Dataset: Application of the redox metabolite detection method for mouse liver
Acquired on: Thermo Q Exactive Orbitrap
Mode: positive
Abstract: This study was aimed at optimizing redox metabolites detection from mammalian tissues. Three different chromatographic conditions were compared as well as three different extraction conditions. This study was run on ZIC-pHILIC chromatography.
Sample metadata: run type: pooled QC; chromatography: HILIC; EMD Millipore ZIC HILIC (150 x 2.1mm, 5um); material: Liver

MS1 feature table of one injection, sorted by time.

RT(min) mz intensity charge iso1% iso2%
6.97 194.154 1.9e4 - - -
6.97 156.102 1.9e4 - - -
6.99 302.159 5.9e4 - - -
6.99 368.094 4.5e4 - - -
6.99 188.054 4.3e4 - - -
6.99 170.165 4.2e4 - - -
6.99 535.265 3.0e4 - - -
6.99 319.284 3.0e4 - - -
6.99 202.043 2.9e4 - - -
6.99 759.221 2.8e4 - - -
6.99 221.138 2.5e4 - - -
6.99 189.149 2.4e4 - - -
6.99 221.117 2.3e4 - - -
6.99 200.128 2.0e4 - - -
6.99 686.200 1.9e4 - - -
7.02 665.465 2.9e4 - - -
7.02 449.293 2.4e4 - - -
7.02 305.303 2.2e4 - - -
7.02 201.087 2.1e4 - - -
7.02 878.812 2.0e4 - - -
7.02 905.832 2.0e4 - - -
7.02 244.079 1.8e4 - - -
7.04 244.932 5.5e4 - - -
7.04 120.066 4.7e4 - - -
7.04 162.050 4.1e4 - - -
7.04 288.253 2.2e4 - - -
7.04 111.117 2.2e4 - - -
7.04 100.039 1.7e4 - - -
7.07 124.100 2.7e4 - - -
7.07 116.016 2.2e4 - - -
7.07 146.081 2.1e4 - - -
7.07 185.092 2.0e4 - - -
7.07 473.320 1.9e4 - - -
7.07 195.088 1.9e4 - - -
7.07 294.263 1.8e4 - - -
7.09 144.102 3.1e4 - - -
7.09 760.218 2.6e4 - - -
7.09 370.431 2.1e4 - - -
7.09 377.326 1.9e4 - - -
7.09 657.584 1.9e4 - - -
7.09 226.936 1.8e4 - - -
7.09 600.467 1.8e4 - - -
7.12 292.284 2.2e4 - - -
7.12 185.154 1.9e4 - - -
7.12 157.086 1.9e4 - - -
7.14 98.984 4.8e4 - - -
7.14 152.057 3.4e4 - - -
7.14 221.074 2.6e4 - - -
7.14 164.107 2.1e4 - - -
7.19 306.080 3.9e4 - - -
7.19 808.144 2.7e4 - - -
7.19 304.205 2.3e4 - - -
7.19 131.118 2.1e4 - - -
7.19 262.143 1.8e4 - - -
7.22 240.109 5.0e4 - - -
7.22 275.164 1.8e4 - - -
7.24 125.038 3.2e4 - - -
7.24 425.287 2.7e4 - - -
7.24 250.051 2.1e4 - - -
7.24 218.936 2.1e4 - - -
7.24 187.133 2.0e4 - - -
7.27 284.098 4.0e4 - - -
7.27 477.397 2.6e4 - - -
7.27 174.112 2.4e4 - - -
7.27 166.086 2.3e4 - - -
7.27 242.914 1.6e4 - - -
7.29 156.102 2.4e4 - - -
7.29 346.310 2.3e4 - - -
7.29 344.227 2.1e4 - - -
7.32 252.159 3.7e4 - - -
7.32 425.214 3.6e4 - - -
7.32 340.267 2.8e4 - - -
7.32 103.956 2.7e4 - - -
7.32 191.128 2.7e4 - - -
7.32 279.180 2.6e4 - - -
7.32 191.111 2.2e4 - - -
7.32 527.434 2.0e4 - - -
7.32 195.088 2.0e4 - - -
7.32 436.304 2.0e4 - - -
7.32 164.136 2.0e4 - - -
7.32 230.027 1.9e4 - - -
7.32 125.037 1.9e4 - - -
7.32 91.054 1.8e4 - - -
7.34 262.091 2.9e4 - - -
7.34 277.237 2.2e4 - - -
7.34 305.171 1.8e4 - - -
7.37 168.946 5.8e4 - - -
7.37 115.050 4.2e4 - - -
7.37 178.152 3.9e4 - - -
7.37 372.319 2.8e4 - - -
7.37 75.093 2.2e4 - - -
7.37 239.128 2.2e4 - - -
7.37 270.279 2.1e4 - - -
7.37 904.828 1.9e4 - - -
7.39 184.073 4.4e4 - - -
7.39 173.119 3.3e4 - - -
7.39 270.217 3.2e4 - - -
7.39 154.086 3.1e4 - - -
7.39 90.055 3.0e4 - - -
7.39 752.513 3.0e4 - - -
